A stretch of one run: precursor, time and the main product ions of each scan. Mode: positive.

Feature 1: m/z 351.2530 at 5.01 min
Strong [>50%]: 81.070	93.070	107.086	119.086	121.101	133.101	135.117	147.117	161.132	259.205

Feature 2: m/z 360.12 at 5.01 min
Strong [>50%]: 298.083	313.071	329.065	360.116 | Medium [10-50%]: 299.087	314.074	326.077	330.069	343.081	344.086

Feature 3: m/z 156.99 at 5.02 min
Strong [>50%]: 115.964 | Medium [10-50%]: 74.938	92.948	106.992	125.002	133.974 | Weak [<10%]: 97.008

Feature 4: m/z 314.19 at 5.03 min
Strong [>50%]: 199.112	241.159	268.263 | Medium [10-50%]: 185.096	197.096	211.112	213.127	214.135	242.164	269.267

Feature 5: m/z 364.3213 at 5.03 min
Strong [>50%]: 91.055	256.263 | Medium [10-50%]: 242.248	272.258	364.321 | Weak [<10%]: 88.076	118.086	257.267

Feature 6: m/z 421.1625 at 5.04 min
Strong [>50%]: 279.138	297.148 | Medium [10-50%]: 298.151 | Weak [<10%]: 105.034	280.141	339.159

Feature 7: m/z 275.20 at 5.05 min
Strong [>50%]: 91.054	105.070	119.086	133.101	147.117	275.200 | Medium [10-50%]: 81.070	95.086	107.086	159.116

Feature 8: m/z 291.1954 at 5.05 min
Strong [>50%]: 291.195 | Medium [10-50%]: 81.070	119.086 | Weak [<10%]: 93.070	95.086	97.102	105.070	131.086	147.080	273.184

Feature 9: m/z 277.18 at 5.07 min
Strong [>50%]: 137.060 | Medium [10-50%]: 67.055	79.055	81.070	93.070	95.086	107.086	121.101	135.117	149.133

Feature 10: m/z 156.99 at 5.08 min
Strong [>50%]: 115.964 | Medium [10-50%]: 74.938	92.948	106.992	125.003	133.975 | Weak [<10%]: 97.008

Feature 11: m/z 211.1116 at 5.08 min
Strong [>50%]: 211.112 | Medium [10-50%]: 196.088 | Weak [<10%]: 155.085	168.093	178.077	181.064	183.117	193.101	195.080	197.092

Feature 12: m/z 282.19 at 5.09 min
Strong [>50%]: 211.112 | Medium [10-50%]: 83.086	212.115 | Weak [<10%]: 55.055	225.127

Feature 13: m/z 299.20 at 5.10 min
Strong [>50%]: 199.112	211.112	213.127	265.158 | Medium [10-50%]: 197.096	198.103	200.118	212.117	266.163	299.200

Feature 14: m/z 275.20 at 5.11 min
Strong [>50%]: 81.070	105.070	119.086	133.101	147.117	275.200 | Medium [10-50%]: 91.054	93.070	131.085	145.101

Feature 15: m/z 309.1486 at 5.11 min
Strong [>50%]: 251.106	266.130	267.137 | Medium [10-50%]: 69.034	83.050	239.143	248.119	249.127	252.113	263.143

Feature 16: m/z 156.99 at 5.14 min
Strong [>50%]: 115.964 | Medium [10-50%]: 74.938	92.948	106.992	125.003	133.975 | Weak [<10%]: 97.008

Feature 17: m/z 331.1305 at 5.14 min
Strong [>50%]: 316.107 | Medium [10-50%]: 64.049	301.083	317.110	331.131 | Weak [<10%]: 93.070	285.853	302.086

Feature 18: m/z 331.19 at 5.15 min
Strong [>50%]: 316.107 | Medium [10-50%]: 301.083	317.110	331.186 | Weak [<10%]: 302.087

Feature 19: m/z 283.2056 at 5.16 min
Strong [>50%]: 199.112	283.205 | Medium [10-50%]: 69.070	161.096	173.096	185.096	187.112	201.127	213.127	227.143

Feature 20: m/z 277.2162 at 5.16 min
Strong [>50%]: 79.055	81.070	93.070	95.086	107.086	121.101	135.117	235.112	262.135 | Medium [10-50%]: 248.119

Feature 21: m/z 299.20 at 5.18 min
Strong [>50%]: 197.096	213.128	267.174	299.201 | Medium [10-50%]: 111.081	173.096	187.112	199.112	211.112	225.128

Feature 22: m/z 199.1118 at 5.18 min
Strong [>50%]: 199.112 | Medium [10-50%]: 171.081	184.088 | Weak [<10%]: 143.086	156.094	158.073	169.065	171.117	181.101	183.080

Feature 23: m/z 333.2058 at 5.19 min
Strong [>50%]: 267.174	300.208 | Medium [10-50%]: 188.119	197.096	213.128	285.186	287.200	301.212	333.203 | Weak [<10%]: 160.088

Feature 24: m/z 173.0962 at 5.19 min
Strong [>50%]: 173.096 | Medium [10-50%]: 145.065	145.101	155.085	158.073 | Weak [<10%]: 117.070	131.086	131.930	148.977	149.941

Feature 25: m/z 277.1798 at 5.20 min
Strong [>50%]: 137.060 | Medium [10-50%]: 81.070	111.044 | Weak [<10%]: 69.070	93.070	95.086	107.086	109.065	121.101	135.117

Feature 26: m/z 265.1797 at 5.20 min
Strong [>50%]: 73.029	105.070	119.086	159.117	163.112	171.117	173.132	187.148 | Medium [10-50%]: 193.159	229.159

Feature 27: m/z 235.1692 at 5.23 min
Strong [>50%]: 189.164	217.159	235.169 | Medium [10-50%]: 69.070	119.086	133.101	137.060	165.091	175.148	179.107

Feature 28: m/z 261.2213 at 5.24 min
Strong [>50%]: 79.055	81.070	93.070	95.086	107.086	121.101	135.117	149.132	243.211	261.221

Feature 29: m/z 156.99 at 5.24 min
Strong [>50%]: 115.964 | Medium [10-50%]: 74.938	92.948	106.992	125.003	133.975 | Weak [<10%]: 97.008

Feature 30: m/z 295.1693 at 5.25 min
Strong [>50%]: 223.112 | Medium [10-50%]: 195.116	211.112	224.115	235.111	277.159	295.170 | Weak [<10%]: 234.103	252.114	253.122

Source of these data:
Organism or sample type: Euphorbiaceae
MS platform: Q-Exactive Plus
Preparation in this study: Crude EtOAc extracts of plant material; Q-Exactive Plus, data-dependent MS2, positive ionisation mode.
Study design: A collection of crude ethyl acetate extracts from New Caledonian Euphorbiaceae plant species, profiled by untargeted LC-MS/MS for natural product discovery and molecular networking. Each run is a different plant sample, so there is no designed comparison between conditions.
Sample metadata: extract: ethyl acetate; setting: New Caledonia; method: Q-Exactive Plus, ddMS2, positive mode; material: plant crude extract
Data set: New Caledonian Euphorbiaceae part1
